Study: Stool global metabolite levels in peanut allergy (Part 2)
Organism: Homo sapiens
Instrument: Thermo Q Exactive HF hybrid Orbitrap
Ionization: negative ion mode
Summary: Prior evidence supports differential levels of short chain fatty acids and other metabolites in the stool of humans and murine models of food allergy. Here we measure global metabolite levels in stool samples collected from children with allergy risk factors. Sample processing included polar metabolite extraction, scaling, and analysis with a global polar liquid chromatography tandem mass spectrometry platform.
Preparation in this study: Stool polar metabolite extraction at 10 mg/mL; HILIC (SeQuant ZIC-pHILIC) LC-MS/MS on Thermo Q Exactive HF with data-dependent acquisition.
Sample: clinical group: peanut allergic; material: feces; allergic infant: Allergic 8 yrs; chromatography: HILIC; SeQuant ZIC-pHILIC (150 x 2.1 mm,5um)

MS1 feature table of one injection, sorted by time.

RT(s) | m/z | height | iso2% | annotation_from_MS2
473 | 206.0979 | 3.9e5 | - |
473 | 203.0693 | 3.4e5 | - |
474 | 405.1517 | 1.2e7 | - | C16H25N2O10-
474 | 202.1238 | 1.5e6 | - |
474 | 427.1335 | 2.4e5 | - |
476 | 202.0190 | 1.4e6 | - |
476 | 100.0519 | 3.3e5 | - |
476 | 269.0667 | 3.0e5 | - |
476 | 159.0657 | 2.7e5 | - |
477 | 161.0449 | 4.9e5 | - |
477 | 224.0537 | 4.7e5 | - |
477 | 231.0508 | 3.0e5 | - |
477 | 220.1782 | 2.2e5 | - |
477 | 160.0609 | 2.2e5 | - |
481 | 342.0863 | 9.1e5 | - |
481 | 187.0721 | 2.4e5 | - |
483 | 199.0975 | 1.0e6 | - |
483 | 137.1037 | 1.0e6 | - |
483 | 99.0441 | 5.1e5 | - |
483 | 152.0347 | 2.3e5 | - |
484 | 139.0061 | 9.8e6 | 3 |
484 | 193.0714 | 2.9e5 | - |
484 | 289.1659 | 2.4e5 | - |
486 | 202.1224 | 2.3e5 | - |
488 | 215.0557 | 3.3e5 | - |
488 | 293.1032 | 2.7e5 | - |
490 | 146.0471 | 2.7e5 | - |
491 | 138.0188 | 1.3e6 | - |
494 | 116.0707 | 1.4e6 | - |
494 | 148.0431 | 8.7e5 | 3 |
494 | 163.0606 | 5.9e5 | - |
494 | 137.0350 | 3.5e5 | - |
495 | 301.1659 | 8.9e6 | 1 |
495 | 150.0784 | 2.7e6 | - |
495 | 159.0768 | 1.6e6 | - |
495 | 154.0570 | 6.4e5 | - |
497 | 203.0822 | 5.5e5 | - |
501 | 185.0216 | 3.9e6 | 1 |
501 | 287.0774 | 4.6e5 | - |
502 | 166.0538 | 2.8e5 | - |
505 | 217.1079 | 3.5e5 | - |
506 | 172.0068 | 2.9e6 | 2 |
506 | 253.0929 | 9.6e5 | - |
508 | 289.0930 | 2.4e5 | - |
509 | 241.1082 | 3.0e6 | 1 |
510 | 120.0495 | 5.5e5 | - |
512 | 171.0659 | 2.6e5 | - |
513 | 75.0077 | 5.5e5 | - |
514 | 179.0556 | 2.1e6 | - |
514 | 280.0287 | 1.9e6 | 2 |
514 | 221.0665 | 8.5e5 | - |
514 | 161.0450 | 5.9e5 | - |
516 | 151.0254 | 4.1e6 | - |
516 | 181.0501 | 3.8e6 | - |
516 | 137.0600 | 1.0e6 | - |
517 | 215.0559 | 5.8e5 | - |
519 | 217.0715 | 5.5e5 | - |
519 | 272.0777 | 3.6e5 | - |
519 | 247.1187 | 2.3e5 | - |
520 | 187.0971 | 1.9e6 | - |
520 | 93.0440 | 7.6e5 | - |
530 | 174.0766 | 1.1e6 | - |
531 | 175.0720 | 5.1e5 | - |
531 | 232.0825 | 3.0e5 | - |
531 | 214.0718 | 2.9e5 | - |
532 | 197.0122 | 4.6e5 | - |
534 | 133.0499 | 3.3e5 | - |
543 | 128.0707 | 1.2e6 | - |
548 | 116.0706 | 3.1e6 | - |
548 | 122.0846 | 6.2e5 | - |
548 | 255.1349 | 2.9e5 | - |
550 | 209.0663 | 6.7e5 | - |
551 | 227.0229 | 2.0e6 | 2 |
551 | 216.0875 | 8.4e5 | - |
551 | 222.0405 | 5.4e5 | - |
551 | 215.1398 | 2.6e5 | - |
553 | 105.0182 | 1.9e6 | - |
554 | 149.0449 | 3.1e5 | - |
556 | 207.0507 | 1.1e6 | - |
557 | 290.0884 | 1.7e6 | 1 |
557 | 215.0558 | 1.0e6 | - |
562 | 115.0756 | 2.2e5 | - |
563 | 159.0655 | 8.8e6 | - |
563 | 251.0772 | 1.3e6 | - |
565 | 120.0690 | 2.6e5 | - |
566 | 114.0550 | 9.5e5 | - |
567 | 323.0985 | 1.7e6 | - |
567 | 179.0556 | 9.7e5 | - |
571 | 160.0610 | 2.6e5 | - |
573 | 121.0573 | 4.8e5 | - |
574 | 180.0660 | 2.5e6 | - |
574 | 243.1238 | 2.1e6 | - | C12H19O5-
575 | 190.0934 | 9.0e5 | - |
575 | 237.0614 | 2.4e5 | - |
577 | 175.0606 | 1.9e6 | - |
577 | 135.0291 | 4.7e5 | - |
580 | 122.0238 | 1.0e6 | - |
580 | 173.0814 | 5.8e5 | - |
580 | 202.0717 | 4.0e5 | - |
587 | 177.0399 | 6.9e6 | 1 |
587 | 159.0293 | 4.9e5 | - |
592 | 158.0453 | 3.4e5 | - |
594 | 399.1506 | 3.8e5 | - |
594 | 191.0556 | 3.1e5 | - |
595 | 149.0449 | 2.3e5 | - |
595 | 245.0429 | 2.3e5 | - |
598 | 220.1188 | 1.2e6 | - |
599 | 179.0555 | 1.4e6 | - |
599 | 206.1030 | 2.4e5 | - |
599 | 160.0610 | 2.2e5 | - |
601 | 267.0722 | 7.6e5 | - |
604 | 172.0609 | 4.9e6 | - |
604 | 173.0926 | 3.0e5 | - |
605 | 174.0767 | 2.4e5 | - |
608 | 138.0187 | 2.7e6 | - |
609 | 215.0325 | 2.9e5 | - |
610 | 189.0400 | 3.7e5 | - |
612 | 102.0550 | 2.5e5 | - |
614 | 96.9687 | 6.6e6 | 36 |
614 | 202.0717 | 3.6e6 | 1 |
614 | 359.0752 | 1.1e6 | 26 |
614 | 287.0540 | 4.3e5 | 28 |
614 | 129.0185 | 3.2e5 | - |
618 | 327.0874 | 3.9e5 | 4 |
619 | 313.1407 | 6.3e5 | - |
620 | 274.1045 | 4.1e5 | - |
622 | 230.0667 | 2.4e5 | - |
624 | 189.0764 | 4.0e5 | - |
628 | 174.0766 | 8.4e5 | - |
628 | 308.0988 | 6.2e5 | - |
629 | 115.0027 | 2.9e5 | - |
631 | 181.0712 | 5.0e5 | - |
633 | 159.0657 | 3.2e5 | - |
633 | 287.0772 | 2.3e5 | - |
644 | 161.0448 | 1.7e6 | - |
644 | 165.0398 | 6.8e5 | - |
644 | 257.1143 | 2.3e5 | - |
645 | 188.0559 | 8.7e5 | - |
645 | 237.0613 | 3.4e5 | - |
647 | 144.0657 | 2.9e6 | - |
651 | 329.1032 | 2.0e6 | - | C18H17O6-
651 | 189.0764 | 2.9e5 | - |
653 | 258.0619 | 1.0e6 | - |
654 | 118.0499 | 8.6e5 | - |
655 | 254.0670 | 1.5e6 | - |
655 | 191.0192 | 1.3e6 | 1 |
655 | 305.0879 | 1.3e6 | 2 |
655 | 123.0605 | 3.1e5 | - |
655 | 173.0450 | 2.4e5 | - |
657 | 202.0716 | 6.7e5 | - |
659 | 154.0614 | 1.0e6 | - |
659 | 231.0508 | 9.0e5 | - |
659 | 177.0398 | 8.9e5 | - |
659 | 163.0727 | 8.6e5 | - |
659 | 131.0341 | 4.4e5 | - |
661 | 247.1297 | 3.9e5 | - |
662 | 189.0624 | 2.3e5 | - |
666 | 165.0185 | 5.9e6 | - |
666 | 121.0285 | 5.3e5 | - |
667 | 175.0605 | 6.9e5 | - |
667 | 305.1352 | 2.8e5 | - |
672 | 88.0393 | 3.6e6 | - |
674 | 193.0348 | 6.2e5 | - |
674 | 242.0514 | 2.9e5 | - |
675 | 257.0665 | 4.8e5 | 7 |
675 | 179.0555 | 4.3e5 | - |
675 | 341.1086 | 3.1e5 | - |
675 | 195.0504 | 2.9e5 | - |
677 | 84.0080 | 9.0e5 | - |
681 | 216.0509 | 7.9e5 | - |
684 | 188.0558 | 3.0e7 | 1 |
684 | 145.0498 | 9.5e5 | - |
684 | 289.1404 | 4.2e5 | - |
685 | 144.0659 | 3.6e5 | - |
688 | 188.0096 | 2.4e5 | - |
690 | 145.0611 | 3.6e5 | - |
692 | 187.1083 | 1.2e6 | - |
696 | 323.0406 | 2.3e5 | - |
697 | 191.0555 | 3.3e6 | 1 |
697 | 215.0556 | 3.6e5 | - |
699 | 177.0397 | 5.7e6 | 1 |
700 | 128.0344 | 1.0e6 | - |
700 | 200.0559 | 8.6e5 | - |
702 | 94.9795 | 6.0e6 | - |
702 | 240.0511 | 5.7e6 | 1 |
702 | 146.0126 | 7.7e5 | - |
702 | 146.0761 | 6.7e5 | - |
702 | 173.0926 | 2.5e5 | - |
703 | 110.9841 | 1.1e7 | - |
703 | 78.9579 | 1.5e6 | - |
703 | 102.0550 | 1.3e6 | - |
703 | 258.0382 | 8.3e5 | - |
705 | 146.0449 | 7.3e7 | 1 |
705 | 168.0271 | 1.4e6 | - |
705 | 128.0344 | 1.0e6 | - |
705 | 152.0589 | 8.9e5 | - |
705 | 246.0439 | 5.2e5 | - |
705 | 315.0809 | 3.8e5 | - |
706 | 146.0129 | 7.8e5 | - |
706 | 173.9978 | 3.6e5 | - |
